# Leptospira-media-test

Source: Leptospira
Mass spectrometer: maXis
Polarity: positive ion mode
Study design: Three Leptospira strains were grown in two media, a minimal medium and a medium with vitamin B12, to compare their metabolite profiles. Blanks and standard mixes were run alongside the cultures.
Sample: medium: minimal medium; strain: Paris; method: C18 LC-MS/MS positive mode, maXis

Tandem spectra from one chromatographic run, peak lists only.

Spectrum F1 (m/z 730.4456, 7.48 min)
89.0592 35
133.0859 125
177.1126 41
283.2650 483
284.2658 194
481.2628 37
727.4290 121
727.9353 101
728.4092 36
730.4388 999

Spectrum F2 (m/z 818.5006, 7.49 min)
89.0596 45
133.0846 96
177.1108 70
283.2640 512
284.2701 65
815.4864 107
815.9811 171
816.4947 80
816.9819 42
818.4903 999

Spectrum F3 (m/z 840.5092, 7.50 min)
133.0862 122
177.1134 84
255.2330 44
283.2643 533
284.2646 131
525.2838 46
837.5019 161
838.0010 110
838.5402 60
840.5039 999

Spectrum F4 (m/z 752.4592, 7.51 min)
89.0597 52
133.0874 122
283.2643 529
284.2666 88
437.2353 41
481.2620 38
749.4426 169
749.9440 119
750.4503 105
752.4511 999

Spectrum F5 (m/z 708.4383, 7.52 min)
89.0603 65
133.0850 130
177.1060 59
283.2644 999
284.2671 216
309.2779 124
705.4222 276
705.9165 228
706.4227 138
706.7478 51

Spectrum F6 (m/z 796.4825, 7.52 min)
89.0603 60
133.0860 137
177.1121 44
283.2636 503
284.2667 101
481.2556 42
793.4633 186
793.9733 146
794.4734 148
796.4771 999

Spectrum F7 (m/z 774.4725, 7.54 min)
89.0602 34
133.0860 79
177.1150 52
283.2638 644
284.2672 196
771.4561 130
771.9554 183
772.4571 105
772.9586 31
774.4653 999

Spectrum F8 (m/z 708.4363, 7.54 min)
89.0605 101
133.0860 159
177.1129 53
283.2634 999
284.2655 184
309.2829 118
437.2390 52
705.4141 238
705.9236 218
706.4297 156

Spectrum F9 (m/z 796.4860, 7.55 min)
133.0858 90
177.1123 62
255.2347 40
283.2637 546
284.2665 117
309.2850 40
793.4706 123
793.9763 132
794.4748 45
796.4784 999

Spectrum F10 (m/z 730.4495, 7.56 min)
89.0613 72
133.0869 101
177.1152 58
283.2641 640
284.2654 114
309.2827 42
727.4294 125
727.9349 156
728.4379 77
730.4417 999

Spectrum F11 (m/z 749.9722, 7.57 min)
89.0599 41
133.0868 172
177.1127 72
239.2411 26
243.1233 44
283.2646 999
284.2669 201
285.2701 25
375.2026 25
481.2572 38

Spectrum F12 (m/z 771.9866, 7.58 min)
89.0605 83
133.0876 169
177.1119 67
283.2640 999
284.2679 178
287.1526 29
311.2912 28
331.1747 29
437.2373 31
708.4349 29

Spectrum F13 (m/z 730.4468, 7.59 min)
89.0610 44
133.0864 129
177.1124 46
283.2635 770
284.2667 156
309.2775 41
727.4330 194
727.9340 166
728.4326 70
730.4389 999

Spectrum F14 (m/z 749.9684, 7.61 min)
89.0600 63
133.0850 144
177.1115 82
283.2643 999
284.2682 254
285.2709 34
287.1497 39
309.2812 51
393.2076 55
686.4182 34

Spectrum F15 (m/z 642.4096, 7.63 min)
89.0609 171
133.0861 302
283.2652 999
284.2683 236
309.2794 443
310.2826 142
620.6987 91
621.3602 70
639.3806 287
639.8818 213

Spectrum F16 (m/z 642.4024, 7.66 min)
89.0601 183
133.0858 235
243.1209 111
283.2625 999
284.2647 206
309.2808 451
310.2834 129
620.7054 94
639.3787 209
639.8837 181

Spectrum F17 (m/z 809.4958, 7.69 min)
133.0859 122
177.1125 49
265.2534 49
309.2795 728
310.2809 157
806.4800 112
806.9779 129
807.4783 50
807.9951 46
809.4868 999

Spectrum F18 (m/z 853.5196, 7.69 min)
89.0605 73
133.0856 137
177.1147 43
309.2788 737
310.2822 137
311.2920 51
850.4956 95
851.0025 123
851.4992 75
853.5137 999

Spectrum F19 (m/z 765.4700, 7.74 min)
89.0575 43
133.0863 109
177.1131 29
309.2798 581
310.2805 113
311.2948 37
762.4548 159
762.9558 105
763.4406 32
765.4597 999

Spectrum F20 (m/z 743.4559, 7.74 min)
89.0610 64
133.0854 152
283.2637 49
309.2798 577
310.2836 156
311.2932 92
740.4398 145
740.9503 129
741.4435 70
743.4449 999

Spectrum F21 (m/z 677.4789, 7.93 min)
89.0604 48
133.0891 62
311.2953 157
677.4811 999

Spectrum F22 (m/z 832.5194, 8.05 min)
133.0863 156
177.1157 59
309.2812 43
311.2949 558
312.2976 143
481.2687 69
829.4952 106
829.9846 63
830.0256 49
832.5092 999

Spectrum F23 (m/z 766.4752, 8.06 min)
89.0624 69
131.0703 41
133.0865 75
311.2960 513
312.3008 140
481.2631 40
763.4646 82
763.9650 69
764.4751 47
766.4688 999

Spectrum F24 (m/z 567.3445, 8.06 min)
89.0601 23
133.0854 31
283.2645 194
284.2663 39
311.2971 46
312.3011 27
567.3444 999

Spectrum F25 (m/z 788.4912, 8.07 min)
89.0598 61
95.0502 36
133.0856 165
177.1135 56
311.2962 647
312.3010 131
785.4645 85
785.9814 106
786.4772 44
788.4813 999

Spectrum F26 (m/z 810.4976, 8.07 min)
89.0597 68
133.0856 90
155.0725 35
311.2962 524
312.2990 114
807.4781 69
807.9844 94
808.4914 41
808.9860 33
810.4971 999

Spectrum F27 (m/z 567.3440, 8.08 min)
89.0585 26
133.0850 27
283.2652 229
284.2682 59
311.2961 76
564.8402 23
567.3441 999

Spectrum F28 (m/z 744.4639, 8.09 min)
89.0603 30
133.0859 112
311.2953 436
312.2987 69
437.2517 31
741.4485 76
741.9473 55
742.4166 29
742.9424 35
744.4570 999

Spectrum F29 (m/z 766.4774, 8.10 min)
89.0618 50
133.0865 100
137.0609 27
177.1135 43
311.2947 575
312.3011 112
763.4594 93
763.9662 42
764.4579 60
766.4705 999

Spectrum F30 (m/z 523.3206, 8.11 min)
283.2658 322
284.2685 83
321.1171 26
523.3213 999

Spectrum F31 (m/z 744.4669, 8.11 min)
133.0839 79
155.0726 43
177.1134 41
243.1190 32
311.2971 626
312.3018 111
741.4537 55
741.9525 78
742.4543 32
744.4598 999

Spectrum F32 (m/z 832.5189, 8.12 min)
89.0616 31
133.0881 89
177.1133 49
311.2974 634
312.2988 137
744.4558 27
829.5004 77
830.0056 76
830.5118 28
832.5128 999

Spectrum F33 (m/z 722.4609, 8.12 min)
133.0865 186
177.1142 64
311.2984 999
312.3009 141
719.4410 175
719.9443 116
720.4263 80

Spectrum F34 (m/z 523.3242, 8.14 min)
89.0599 54
283.2666 475
284.2749 84
523.3240 999

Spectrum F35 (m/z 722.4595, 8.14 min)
89.0612 61
133.0891 92
311.2998 531
312.3019 142
313.3046 39
331.1830 33
719.4476 127
719.9305 64
720.4383 51
722.4499 999

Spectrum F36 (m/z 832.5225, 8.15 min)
89.0610 44
133.0886 77
177.1162 33
311.2994 606
312.3005 120
375.2037 34
810.5026 38
829.5129 62
830.0115 74
832.5168 999

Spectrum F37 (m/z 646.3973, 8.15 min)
133.0820 25
309.2823 191
310.2860 25
311.2950 85
646.3981 999

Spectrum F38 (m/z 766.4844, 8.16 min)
89.0567 29
133.0868 115
177.1155 37
311.2460 29
311.2998 702
312.3033 131
763.4703 51
763.9696 55
764.4680 37
766.4771 999

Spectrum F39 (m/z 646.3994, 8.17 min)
89.0632 30
133.0908 45
309.2852 217
310.2860 64
311.2989 128
646.3983 999

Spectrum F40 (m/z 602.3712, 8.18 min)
133.0880 20
135.1201 12
309.2839 164
310.2861 34
311.3004 38
599.8593 12
602.3720 999

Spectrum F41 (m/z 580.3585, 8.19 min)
89.0605 25
142.1224 17
247.2443 12
309.2844 213
310.2872 52
311.2997 18
577.3511 25
577.6887 24
578.0257 14
580.3559 999

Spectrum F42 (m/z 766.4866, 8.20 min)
89.0597 65
133.0892 135
177.1153 69
287.1541 41
311.2981 999
312.3016 255
700.4213 51
763.4684 132
763.9691 83
764.4781 94

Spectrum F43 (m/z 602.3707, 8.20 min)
177.1125 23
309.2831 282
310.2887 64
311.2969 44
312.2967 17
599.3636 16
602.3708 999

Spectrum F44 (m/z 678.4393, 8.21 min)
73.0300 50
133.0873 127
243.1225 48
311.2992 999
312.2984 163
675.4145 72
675.9287 88
676.4110 63

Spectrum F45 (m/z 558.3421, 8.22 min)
109.1025 22
133.0869 34
309.2812 273
310.2882 50
311.2956 45
312.3016 17
555.3892 15
558.3415 999

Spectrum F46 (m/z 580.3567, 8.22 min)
177.1160 20
309.2820 238
310.2870 59
519.2731 23
577.3549 31
577.6749 27
578.3599 19
580.3554 999

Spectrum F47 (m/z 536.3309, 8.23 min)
133.0851 39
309.2816 334
310.2847 89
311.2878 35
497.2811 35
533.3179 27
536.3312 999

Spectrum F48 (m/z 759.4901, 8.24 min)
133.0883 24
283.2685 25
309.2801 40
311.2991 153
312.3038 55
700.4438 26
700.9371 30
701.4509 23
757.4569 25
759.4918 999

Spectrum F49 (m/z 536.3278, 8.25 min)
99.0456 28
133.0867 52
309.2487 31
309.2818 296
310.2810 77
497.2826 51
536.3295 999

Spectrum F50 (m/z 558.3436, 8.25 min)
89.0626 31
309.2829 406
310.2855 74
558.3445 999

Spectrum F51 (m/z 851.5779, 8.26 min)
133.0877 15
283.2637 14
284.2714 19
309.2749 14
311.2986 21
766.4728 21
847.5512 31
848.5504 29
849.5609 23
851.5777 999

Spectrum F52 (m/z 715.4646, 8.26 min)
199.1348 66
309.2848 84
311.3000 213
312.3015 91
656.9075 42
715.4640 999

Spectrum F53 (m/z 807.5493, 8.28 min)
283.2657 16
284.2676 27
310.2809 9
311.2950 39
312.2991 10
722.4510 13
722.9471 19
804.5165 19
805.5273 28
807.5479 999

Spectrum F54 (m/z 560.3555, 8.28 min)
309.2802 270
310.2824 72
311.2946 62
557.8337 40
558.3429 396
558.8426 207
560.3543 999

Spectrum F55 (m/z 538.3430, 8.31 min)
133.0870 52
309.2802 272
310.2846 82
497.2800 74
535.3248 43
536.3275 303
536.8271 115
538.3430 999

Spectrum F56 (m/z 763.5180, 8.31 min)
199.1340 16
283.2634 30
311.2984 39
760.4857 16
760.7983 15
761.1339 12
761.4428 12
761.5103 54
763.5198 999

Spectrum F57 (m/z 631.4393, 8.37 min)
199.1339 27
313.2097 32
331.2184 32
629.4276 248
631.4424 999

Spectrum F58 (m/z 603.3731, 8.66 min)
311.2966 140
312.2986 42
601.4293 114
603.3735 999

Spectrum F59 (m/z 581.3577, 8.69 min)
311.2964 190
312.2997 46
579.3518 86
581.3601 999

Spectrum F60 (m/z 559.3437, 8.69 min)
311.2965 221
312.2975 71
557.4001 162
559.3465 999

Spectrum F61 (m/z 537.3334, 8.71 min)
311.2947 407
312.2984 73
535.3230 99
537.3328 999

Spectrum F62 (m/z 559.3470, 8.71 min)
311.2968 243
312.3010 112
557.4053 211
559.3466 999

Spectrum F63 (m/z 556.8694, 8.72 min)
311.2936 999
312.2986 210

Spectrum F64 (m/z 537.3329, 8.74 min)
99.0445 43
311.2946 430
312.2952 89
535.3291 59
537.3339 999

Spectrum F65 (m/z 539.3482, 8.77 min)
282.2786 75
311.2921 140
312.2979 79
537.3344 314
537.8319 124
539.3461 999

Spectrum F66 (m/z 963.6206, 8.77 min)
311.2934 51
312.2990 41
963.6247 999

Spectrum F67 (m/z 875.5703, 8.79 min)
311.2868 16
312.3012 16
875.5707 999

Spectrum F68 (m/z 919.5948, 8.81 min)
311.2932 153
312.2963 43
313.3051 30
919.5984 999

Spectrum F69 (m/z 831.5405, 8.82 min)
311.2936 12
312.3019 11
831.5441 999

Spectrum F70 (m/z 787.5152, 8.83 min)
785.5198 12
787.5176 999

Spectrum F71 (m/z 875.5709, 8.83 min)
311.2952 248
312.3042 65
875.5708 999

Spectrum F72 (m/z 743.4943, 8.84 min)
743.4923 999

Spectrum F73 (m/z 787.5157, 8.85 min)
311.2956 28
787.5187 999

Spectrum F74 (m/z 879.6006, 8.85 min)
311.2964 28
312.3009 23
875.5708 49
876.5692 66
877.5687 24
879.6024 999

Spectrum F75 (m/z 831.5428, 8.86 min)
133.0844 50
177.1129 36
311.2945 638
312.3009 225
828.5062 46
831.5452 999

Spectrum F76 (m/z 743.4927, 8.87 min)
743.3286 22
743.4926 999

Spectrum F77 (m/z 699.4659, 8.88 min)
184.0733 34
384.3235 32
699.4647 999

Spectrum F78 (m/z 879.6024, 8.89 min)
311.3014 37
312.2982 33
875.5667 30
876.5682 63
879.6018 999

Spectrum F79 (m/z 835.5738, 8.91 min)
311.2945 19
312.2975 32
831.5497 34
832.5425 41
835.5732 999

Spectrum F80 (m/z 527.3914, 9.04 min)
292.2031 117
527.3912 999

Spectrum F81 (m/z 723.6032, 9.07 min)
723.6014 999

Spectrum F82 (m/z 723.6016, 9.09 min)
723.6014 999

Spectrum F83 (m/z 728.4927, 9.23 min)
725.4796 49
728.4963 999

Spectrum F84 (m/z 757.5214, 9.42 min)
559.2230 46
601.5236 50
755.4606 108
757.5198 999

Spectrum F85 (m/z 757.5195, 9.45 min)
601.5113 80
618.5251 50
755.4467 68
757.5202 999

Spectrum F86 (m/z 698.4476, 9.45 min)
184.0734 55
384.3293 225
401.3559 103
665.6022 62
675.4443 89
675.9510 71
698.4490 999

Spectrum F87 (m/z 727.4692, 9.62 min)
704.4782 77
704.9639 57
727.4705 999

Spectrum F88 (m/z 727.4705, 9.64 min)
704.9716 38
727.4691 999

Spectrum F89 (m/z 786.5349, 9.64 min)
389.2387 51
786.5411 999

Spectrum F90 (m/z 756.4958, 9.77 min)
733.9918 46
756.4948 999

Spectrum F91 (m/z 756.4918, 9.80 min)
87.0474 40
707.4542 53
756.4935 999

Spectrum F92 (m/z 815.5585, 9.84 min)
505.3274 50
737.5125 45
815.5594 999

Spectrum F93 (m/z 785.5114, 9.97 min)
87.0451 39
418.2489 39
475.2904 51
785.5151 999

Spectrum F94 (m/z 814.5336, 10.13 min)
175.1306 33
355.0742 38
359.2084 34
533.3359 47
765.5000 32
791.5394 50
814.5359 999

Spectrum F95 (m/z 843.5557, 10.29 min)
87.0451 30
157.1238 47
255.2339 41
417.2444 59
475.2975 47
533.3265 33
649.4118 48
707.4578 29
841.0558 45
843.5555 999

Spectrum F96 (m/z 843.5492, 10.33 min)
227.2054 45
283.2641 45
649.4111 50
707.4534 46
843.5552 999

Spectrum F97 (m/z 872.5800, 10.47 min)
133.0881 49
255.2310 180
283.2620 55
309.2820 141
311.2950 58
533.3312 50
591.3672 65
870.5665 88
871.0576 69
872.5752 999

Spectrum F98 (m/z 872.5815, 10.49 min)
255.2337 254
281.2468 70
283.2635 127
309.2800 206
311.2936 80
591.3699 57
707.4519 59
870.5599 61
871.0640 94
872.5765 999

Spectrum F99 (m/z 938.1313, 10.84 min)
117.0905 31
133.0852 122
177.1158 42
255.2318 60
283.2642 999
284.2650 184
309.2803 35
311.2923 68
415.3510 29
463.2548 26

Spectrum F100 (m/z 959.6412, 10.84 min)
133.0875 130
177.1125 38
239.2380 33
255.2344 62
283.2650 999
284.2676 179
311.2938 100
327.2925 29
415.3466 31
872.0592 30

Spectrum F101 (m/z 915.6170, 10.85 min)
89.0596 46
133.0858 59
177.1144 70
239.2359 54
255.2353 53
283.2628 999
284.2673 234
285.2673 48
309.2783 34
311.3011 46

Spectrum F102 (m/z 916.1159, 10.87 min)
89.0611 29
133.0854 79
177.1139 40
255.2300 48
283.1727 29
283.2640 999
284.2693 223
285.2692 36
309.2791 29
311.2970 54

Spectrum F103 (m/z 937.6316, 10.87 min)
89.0612 35
133.0867 105
177.1140 47
239.2368 29
255.2337 72
283.2643 999
284.2667 201
309.2804 45
311.2942 57
419.2315 31

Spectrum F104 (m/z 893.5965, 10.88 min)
89.0600 27
133.0871 83
177.1115 27
239.2365 26
255.2316 76
283.2642 999
284.2670 210
285.2663 37
311.2993 78
327.2895 29

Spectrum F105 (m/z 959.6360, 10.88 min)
133.0855 107
177.1120 61
255.2345 72
283.2638 999
284.2676 168
309.2777 116
310.2798 34
311.2949 68
872.0635 32
894.0789 26

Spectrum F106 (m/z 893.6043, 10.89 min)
87.0440 22
89.0610 38
133.0843 96
177.1123 40
239.2418 23
255.2320 70
283.2640 999
284.2677 177
285.2699 23
311.2943 60

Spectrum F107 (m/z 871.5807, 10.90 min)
133.0851 69
255.2354 44
283.2641 999
284.2662 229
311.2990 57
375.2040 21
481.2686 22

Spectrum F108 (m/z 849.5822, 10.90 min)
111.0465 34
133.0866 119
155.0704 28
177.1101 38
239.2426 40
243.1201 28
255.2332 67
283.2638 999
284.2666 319
311.2948 46

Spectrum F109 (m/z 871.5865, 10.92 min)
89.0617 40
133.0859 94
177.1131 46
239.2375 23
255.2350 98
283.2639 999
284.2671 219
311.2940 40

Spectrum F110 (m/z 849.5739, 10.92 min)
89.0607 27
133.0843 88
157.0818 30
177.1133 33
199.0975 26
255.2333 53
283.2635 999
284.2678 199
285.2730 29
311.2961 77

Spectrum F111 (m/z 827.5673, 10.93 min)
89.0579 69
133.0873 113
177.1106 49
283.2647 999
284.2679 223
311.2858 40

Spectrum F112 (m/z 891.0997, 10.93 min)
89.0593 44
133.0876 83
177.1124 37
255.2320 58
283.2642 999
284.2674 196
285.2680 33
299.0603 26
311.2944 54
355.0739 25

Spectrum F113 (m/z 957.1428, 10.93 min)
133.0883 61
177.1111 48
255.2352 64
283.2637 999
284.2687 195
309.2786 279
311.2951 78
871.5645 69
872.0629 122
872.5715 94

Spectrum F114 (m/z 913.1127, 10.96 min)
133.0872 76
255.2312 64
283.1711 43
283.2643 999
284.2683 219
285.2669 52
309.2775 110
311.2989 78
827.5465 56
828.0425 70

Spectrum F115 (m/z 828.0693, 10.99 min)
133.0855 61
177.1112 65
255.2369 49
283.2639 999
284.2664 196
311.2942 56
312.2924 37

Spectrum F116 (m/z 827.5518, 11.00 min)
89.0599 78
255.2351 64
283.2634 999
284.2692 228
285.2669 41
311.2925 105
312.3020 32
827.5430 385

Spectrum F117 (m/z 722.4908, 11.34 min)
495.2668 736
496.2694 226
551.3303 952
552.3307 328
607.3907 999
608.3961 398
663.4528 765
664.4575 343
685.4369 567
686.4427 129
